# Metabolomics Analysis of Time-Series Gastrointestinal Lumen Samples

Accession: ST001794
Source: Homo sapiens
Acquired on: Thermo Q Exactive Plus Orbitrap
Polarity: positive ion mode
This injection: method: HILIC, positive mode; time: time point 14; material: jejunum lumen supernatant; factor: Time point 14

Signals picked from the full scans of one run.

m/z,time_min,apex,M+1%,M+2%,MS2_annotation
83.0605,3.53,4.2e6,-,-,
282.1191,3.53,4.7e6,-,-,C10H20NO8+
83.0605,3.62,4.8e6,-,-,
88.0759,3.62,2.9e6,-,-,
152.0710,3.64,2.1e7,-,-,
158.0274,3.64,7.1e6,-,-,
141.0007,3.64,2.7e6,6,-,
83.0605,3.65,5.0e6,-,-,
152.0710,3.67,2.3e7,9,-,
83.0605,3.68,5.3e6,-,-,
375.3306,3.69,2.7e6,20,3,
88.0759,3.77,3.0e6,-,-,
150.0917,3.78,1.2e7,8,-,C9H12NO+
102.1280,3.79,1.5e7,7,-,C6H16N+
102.1280,3.82,1.2e7,-,-,C6H16N+
178.1231,3.82,3.3e6,12,-,C11H16NO+
188.1075,3.89,5.9e6,13,-,
88.0759,3.91,3.1e6,-,-,
448.3068,3.93,1.6e7,29,5,C26H42NO5+
493.3647,3.93,4.3e6,33,-,
88.0760,3.93,2.7e6,-,-,
108.0810,4.01,6.7e6,7,-,
88.0759,4.02,3.1e6,-,-,
118.0654,4.07,2.8e6,-,-,
88.0759,4.13,3.0e6,-,-,
83.0606,4.17,5.1e6,-,-,
88.0759,4.17,3.1e6,-,-,
108.0810,4.20,2.0e7,7,-,C7H10N+
88.0759,4.23,3.1e6,-,-,
100.0759,4.23,9.1e6,-,-,
141.0007,4.26,2.5e6,-,-,
118.0654,4.29,2.7e6,-,-,
88.0760,4.33,2.9e6,-,-,
212.1038,4.42,3.2e6,10,-,
83.0606,4.43,5.7e6,-,-,
118.0654,4.43,2.7e6,-,-,
302.2335,4.43,2.7e6,17,-,
88.0759,4.44,3.1e6,-,-,
204.1026,4.47,1.9e7,13,1,
118.0654,4.51,2.7e6,-,-,
176.0711,4.53,6.3e6,10,-,C10H10NO2+
88.0759,4.55,3.2e6,-,-,
118.0654,4.56,2.8e6,-,-,
432.3120,4.58,9.4e6,28,5,C26H42NO4+
495.3806,4.58,3.2e6,31,6,
83.0606,4.59,6.0e6,-,-,
358.2598,4.62,2.8e6,22,-,
184.0644,4.63,5.9e6,5,5,
226.1193,4.64,2.6e6,10,-,C10H16N3O3+
122.0967,4.67,1.1e7,9,-,C8H12N+
88.0759,4.67,3.0e6,-,-,
83.0606,4.68,6.3e6,5,-,
207.0593,4.69,2.9e7,11,4,C10H11N2OS+
69.0450,4.69,3.7e6,3,-,
122.0968,4.71,1.1e7,-,-,C8H12N+
94.0654,4.71,5.2e6,-,-,C6H8N+
138.0918,4.71,2.6e6,-,-,
122.0967,4.74,1.1e7,-,-,C8H12N+
88.0759,4.75,3.0e6,6,-,
291.2366,4.75,7.6e6,17,2,
94.0482,4.75,3.1e6,11,9,
94.0653,4.78,8.4e8,0,-,C6H8N+
95.0685,4.78,5.9e7,3,-,
74.0966,4.78,3.3e6,-,-,
118.0654,4.78,3.1e6,-,-,
150.0918,4.79,2.9e6,-,-,
95.0686,4.80,5.5e7,3,-,
94.0673,4.81,1.6e7,-,-,
94.0690,4.81,6.8e6,-,-,
94.0706,4.81,3.1e6,-,-,
74.0966,4.82,1.5e7,5,-,
94.0680,4.82,1.1e7,-,-,
94.0824,4.82,4.3e6,-,-,
94.0492,4.82,3.7e6,-,-,
74.0966,4.83,1.6e7,5,-,
83.0606,4.83,5.5e6,-,-,
94.0654,4.89,6.0e7,-,-,C6H8N+
432.3118,4.90,2.9e8,29,5,C26H42NO4+
414.3012,4.90,1.8e8,29,4,C26H40NO3+
467.3490,4.90,6.2e7,28,5,C26H47N2O5+
899.6378,4.90,7.6e6,-,-,C52H87N2O10+
118.0654,4.90,3.4e6,-,-,
108.0757,4.90,3.2e6,-,-,
508.3756,4.91,1.4e7,30,5,
122.0967,4.91,5.2e6,-,-,C8H12N+
83.0605,4.94,5.2e6,-,-,
124.0760,4.97,3.9e6,-,-,
450.3223,4.99,3.8e8,29,5,C26H44NO5+
112.5783,4.99,4.4e6,-,-,
124.0760,5.00,8.4e6,8,-,
118.0654,5.00,3.2e6,-,-,
112.5807,5.00,2.7e6,-,-,
379.2964,5.01,4.7e6,22,-,C22H39N2O3+
216.1024,5.04,2.9e6,15,-,
495.3804,5.05,7.2e6,-,-,C28H51N2O5+
118.0654,5.05,2.9e6,-,-,
88.0759,5.06,3.0e6,-,-,
122.0967,5.07,6.8e6,-,-,C8H12N+
563.3817,5.08,6.7e6,36,8,
124.0760,5.08,4.5e6,-,-,
